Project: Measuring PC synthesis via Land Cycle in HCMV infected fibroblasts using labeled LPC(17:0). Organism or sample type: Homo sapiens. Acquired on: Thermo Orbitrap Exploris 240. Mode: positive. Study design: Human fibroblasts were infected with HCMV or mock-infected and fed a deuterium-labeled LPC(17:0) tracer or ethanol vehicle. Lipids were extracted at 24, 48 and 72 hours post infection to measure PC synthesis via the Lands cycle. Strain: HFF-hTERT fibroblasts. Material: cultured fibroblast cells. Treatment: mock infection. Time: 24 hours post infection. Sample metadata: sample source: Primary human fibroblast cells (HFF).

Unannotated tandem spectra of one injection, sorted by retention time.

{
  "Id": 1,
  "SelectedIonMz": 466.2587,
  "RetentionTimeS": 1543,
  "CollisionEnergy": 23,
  "peaks": [[213.959,877],[290.267,792],[296.135,999],[321.243,883],[344.202,884],[380.245,958]]
}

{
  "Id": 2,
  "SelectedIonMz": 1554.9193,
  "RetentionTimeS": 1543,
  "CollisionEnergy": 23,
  "peaks": [[235.963,876],[255.494,818],[397.798,857],[424.814,860],[475.423,805],[580.710,944],[651.430,922],[1332.522,999],[1529.886,886]]
}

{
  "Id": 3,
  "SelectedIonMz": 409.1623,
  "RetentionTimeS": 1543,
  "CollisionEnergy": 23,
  "peaks": [[63.916,270],[74.087,237],[163.987,248],[233.091,244],[365.095,290],[392.229,273],[409.163,999]]
}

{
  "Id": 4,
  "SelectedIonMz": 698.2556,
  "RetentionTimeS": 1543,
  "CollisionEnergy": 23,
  "peaks": [[79.880,347],[84.071,439],[95.074,456],[219.095,395],[221.084,532],[239.095,449],[295.103,719],[340.868,435],[369.123,999],[437.272,461],[477.485,459],[494.071,432]]
}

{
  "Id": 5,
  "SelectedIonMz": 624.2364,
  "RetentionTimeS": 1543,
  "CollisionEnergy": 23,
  "peaks": [[83.944,889],[132.849,793],[141.814,752],[182.827,999],[536.670,884],[595.440,840],[595.944,875]]
}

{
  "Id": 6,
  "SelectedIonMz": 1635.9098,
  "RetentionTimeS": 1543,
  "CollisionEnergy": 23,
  "peaks": [[153.170,999],[206.601,894],[289.455,918],[363.382,892],[383.052,876],[527.665,870],[843.069,884],[1156.739,891],[1292.242,905]]
}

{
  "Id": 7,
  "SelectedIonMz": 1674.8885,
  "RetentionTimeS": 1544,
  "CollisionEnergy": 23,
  "peaks": [[166.220,999],[204.786,766],[243.288,752],[326.594,865],[339.358,738],[373.739,891],[407.182,824],[416.236,739],[500.786,776],[667.655,900],[1066.325,827],[1347.899,953],[1372.889,864]]
}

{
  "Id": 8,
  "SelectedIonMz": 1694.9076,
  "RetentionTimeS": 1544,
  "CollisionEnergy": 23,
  "peaks": [[196.680,999],[209.475,838],[228.936,853],[409.635,956],[476.182,896],[1145.927,828],[1275.714,983]]
}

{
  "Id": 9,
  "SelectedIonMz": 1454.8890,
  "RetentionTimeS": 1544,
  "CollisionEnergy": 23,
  "peaks": [[202.089,999],[211.905,604],[227.839,688],[444.512,519],[471.330,538],[490.139,502],[494.507,647],[611.292,642],[667.264,597],[721.558,690],[898.668,656],[1204.826,611]]
}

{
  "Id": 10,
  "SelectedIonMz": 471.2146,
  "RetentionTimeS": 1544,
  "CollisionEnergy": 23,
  "peaks": [[215.932,205],[234.767,201],[246.171,196],[343.971,258],[409.887,210],[471.214,999]]
}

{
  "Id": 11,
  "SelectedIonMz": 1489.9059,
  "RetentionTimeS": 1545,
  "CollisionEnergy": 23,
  "peaks": [[217.220,791],[228.872,741],[246.083,775],[250.965,757],[284.997,803],[294.169,790],[464.907,999],[739.783,765],[941.241,942]]
}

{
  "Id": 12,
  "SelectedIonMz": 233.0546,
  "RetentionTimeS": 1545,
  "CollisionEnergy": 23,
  "peaks": [[78.944,113],[88.978,124],[99.863,110],[233.054,999]]
}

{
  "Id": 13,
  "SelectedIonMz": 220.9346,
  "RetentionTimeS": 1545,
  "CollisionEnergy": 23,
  "peaks": [[90.977,999],[125.147,199],[196.852,182]]
}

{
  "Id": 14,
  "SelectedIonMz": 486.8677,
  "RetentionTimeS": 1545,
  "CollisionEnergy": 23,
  "peaks": [[75.064,999],[76.034,801],[103.039,903],[201.070,877],[307.841,786],[432.427,787]]
}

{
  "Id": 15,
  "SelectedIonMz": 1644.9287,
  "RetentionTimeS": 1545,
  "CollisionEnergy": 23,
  "peaks": [[199.920,763],[278.033,790],[310.774,843],[350.615,839],[400.890,749],[536.624,782],[623.505,748],[623.889,999],[724.608,866],[826.113,793],[1309.908,716]]
}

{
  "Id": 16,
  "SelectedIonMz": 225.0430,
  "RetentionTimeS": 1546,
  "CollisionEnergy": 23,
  "peaks": [[71.087,401],[225.042,999]]
}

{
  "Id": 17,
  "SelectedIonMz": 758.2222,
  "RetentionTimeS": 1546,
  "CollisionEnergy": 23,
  "peaks": [[80.948,43],[143.969,43],[149.045,88],[167.056,103],[221.085,139],[239.095,178],[281.051,272],[295.104,53],[299.040,67],[299.062,999],[341.018,115],[355.070,456],[359.029,322],[415.036,409],[429.089,584],[502.285,50],[503.107,598],[727.677,51],[758.228,62]]
}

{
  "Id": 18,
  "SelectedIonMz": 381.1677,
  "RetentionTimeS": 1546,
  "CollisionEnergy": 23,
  "peaks": [[56.933,56],[61.890,61],[88.978,64],[121.870,66],[145.169,58],[157.845,55],[226.967,67],[381.167,999]]
}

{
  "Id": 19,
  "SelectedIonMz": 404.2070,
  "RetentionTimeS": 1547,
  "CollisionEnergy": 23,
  "peaks": [[103.229,999],[110.618,869],[114.374,915],[221.134,845],[249.500,825],[282.842,873]]
}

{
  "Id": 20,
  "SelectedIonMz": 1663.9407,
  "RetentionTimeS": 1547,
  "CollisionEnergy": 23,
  "peaks": [[183.804,917],[187.853,886],[257.054,890],[285.598,979],[437.057,916],[753.499,974],[824.488,999],[1308.882,927],[1427.219,972]]
}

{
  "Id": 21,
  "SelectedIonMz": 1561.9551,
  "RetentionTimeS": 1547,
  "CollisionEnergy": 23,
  "peaks": [[168.055,868],[213.755,891],[218.357,840],[265.958,738],[395.404,754],[460.405,819],[926.783,852],[1238.225,999]]
}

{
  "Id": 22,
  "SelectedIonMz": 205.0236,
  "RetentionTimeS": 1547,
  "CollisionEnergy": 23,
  "peaks": [[58.993,92],[88.978,178],[101.909,89],[205.023,999]]
}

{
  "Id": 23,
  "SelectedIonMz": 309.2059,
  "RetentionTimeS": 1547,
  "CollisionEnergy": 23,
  "peaks": [[54.987,892],[120.890,999],[136.822,803],[205.023,842],[219.097,879],[220.866,809],[245.747,823]]
}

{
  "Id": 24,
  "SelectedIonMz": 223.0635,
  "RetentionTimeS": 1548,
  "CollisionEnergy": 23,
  "peaks": [[61.046,111],[66.032,135],[84.037,153],[136.063,125],[223.064,999]]
}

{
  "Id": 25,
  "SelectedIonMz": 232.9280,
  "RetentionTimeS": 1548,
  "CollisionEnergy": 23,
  "peaks": [[77.893,648],[88.978,999],[226.098,734]]
}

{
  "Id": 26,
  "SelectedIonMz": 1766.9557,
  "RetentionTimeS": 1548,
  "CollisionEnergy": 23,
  "peaks": [[187.905,716],[483.265,934],[930.827,999]]
}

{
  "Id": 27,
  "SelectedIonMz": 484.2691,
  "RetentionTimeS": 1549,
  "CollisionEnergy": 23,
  "peaks": [[174.073,355],[242.161,354],[308.107,426],[368.196,367],[413.940,341],[484.275,999]]
}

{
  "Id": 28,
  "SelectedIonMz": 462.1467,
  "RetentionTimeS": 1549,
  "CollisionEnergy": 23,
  "peaks": [[144.120,790],[157.119,903],[170.142,911],[214.905,936],[319.024,879],[357.750,999],[428.172,973]]
}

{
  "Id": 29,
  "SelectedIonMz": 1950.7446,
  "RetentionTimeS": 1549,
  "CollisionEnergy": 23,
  "peaks": [[159.089,726],[164.439,799],[218.246,751],[315.696,759],[413.342,819],[509.465,829],[575.565,839],[691.980,848],[1029.726,811],[1034.876,999],[1068.416,815],[1120.277,790],[1628.339,735]]
}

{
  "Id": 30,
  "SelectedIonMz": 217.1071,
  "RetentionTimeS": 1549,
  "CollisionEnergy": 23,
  "peaks": [[75.055,203],[155.071,534],[217.106,999]]
}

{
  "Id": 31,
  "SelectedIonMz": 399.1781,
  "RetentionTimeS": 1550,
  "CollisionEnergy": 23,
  "peaks": [[125.049,23],[128.006,28],[162.853,21],[175.217,21],[262.922,25],[399.177,999]]
}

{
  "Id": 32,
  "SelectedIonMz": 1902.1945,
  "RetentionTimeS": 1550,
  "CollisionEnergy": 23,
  "peaks": [[202.066,999],[274.337,554],[305.098,610],[379.904,582],[412.463,588],[421.616,727],[515.528,623],[793.065,686],[937.698,715],[1165.957,687]]
}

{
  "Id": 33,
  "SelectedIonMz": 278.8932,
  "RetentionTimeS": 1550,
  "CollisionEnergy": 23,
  "peaks": [[68.408,764],[70.420,745],[80.156,829],[86.271,738],[132.890,999],[150.518,812],[169.395,765]]
}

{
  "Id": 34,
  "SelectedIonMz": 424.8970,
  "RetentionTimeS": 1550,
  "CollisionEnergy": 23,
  "peaks": [[55.069,814],[106.950,774],[123.925,999],[147.017,846],[246.721,956],[271.012,830],[301.865,992],[383.700,910],[417.226,907]]
}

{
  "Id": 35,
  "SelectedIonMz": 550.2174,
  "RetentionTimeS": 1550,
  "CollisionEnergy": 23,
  "peaks": [[111.955,833],[169.804,790],[228.999,999],[240.292,845],[264.299,925]]
}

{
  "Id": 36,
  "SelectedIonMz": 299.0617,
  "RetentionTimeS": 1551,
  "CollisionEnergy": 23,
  "peaks": [[293.340,555],[299.062,999]]
}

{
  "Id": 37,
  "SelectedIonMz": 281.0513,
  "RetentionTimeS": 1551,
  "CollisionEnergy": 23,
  "peaks": [[74.905,582],[95.086,571],[183.151,486],[274.133,481],[281.052,999]]
}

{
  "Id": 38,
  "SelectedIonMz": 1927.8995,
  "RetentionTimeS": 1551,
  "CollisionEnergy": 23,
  "peaks": [[230.162,700],[233.590,706],[245.754,786],[320.236,788],[362.810,751],[368.127,828],[915.434,876],[1090.005,902],[1564.251,999]]
}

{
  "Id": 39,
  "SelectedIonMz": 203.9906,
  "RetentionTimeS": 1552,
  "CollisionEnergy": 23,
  "peaks": [[59.037,145],[203.991,999]]
}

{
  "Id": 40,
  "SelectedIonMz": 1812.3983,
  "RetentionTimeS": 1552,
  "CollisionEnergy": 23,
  "peaks": [[176.774,476],[176.784,464],[187.674,502],[202.089,999],[221.132,516],[473.654,481],[515.198,488],[933.112,565],[1593.184,552],[1619.735,569],[1709.035,625]]
}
